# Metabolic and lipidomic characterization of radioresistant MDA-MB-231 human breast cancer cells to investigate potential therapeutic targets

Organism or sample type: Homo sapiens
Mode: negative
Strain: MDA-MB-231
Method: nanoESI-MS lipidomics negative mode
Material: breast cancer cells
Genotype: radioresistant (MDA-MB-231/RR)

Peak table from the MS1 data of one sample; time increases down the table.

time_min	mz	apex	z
1.72	775.5	4.6e3	-
1.72	575.8	4.1e3	-
1.72	1066.9	3.8e3	-
1.72	833.3	3.4e3	-
1.72	1067.6	2.9e3	-
1.72	838.4	2.7e3	-
1.72	535.4	6.9e3	-
1.72	750.6	4.6e3	-
1.72	1060.5	3.5e3	-
1.72	883.7	3.4e3	-
1.72	581.1	3.1e3	-
1.72	1054.4	3.0e3	-
1.72	548.1	2.9e3	-
1.72	511.3	2.8e3	-
1.72	596.3	6.3e3	-
1.72	576.0	4.9e3	-
1.72	831.5	4.2e3	-
1.72	642.1	4.1e3	-
1.72	722.6	3.4e3	-
1.72	1074.8	2.9e3	-
1.72	568.1	6.5e3	1
1.72	612.0	6.5e3	-
1.72	887.6	6.3e3	-
1.72	567.0	5.0e3	-
1.72	865.5	3.6e3	1
1.72	861.5	3.2e3	-
1.72	889.6	2.9e3	-
1.73	818.4	5.2e3	-
1.73	557.3	4.5e3	-
1.73	836.5	4.4e3	-
1.73	1067.5	3.4e3	-
1.73	615.0	3.2e3	-
1.73	626.4	3.2e3	-
1.73	549.5	3.0e3	-
1.73	1064.1	3.0e3	-
1.73	592.3	6.7e3	-
1.73	611.7	5.2e3	-
1.73	560.0	4.4e3	-
1.73	606.4	3.5e3	-
1.73	745.7	3.4e3	-
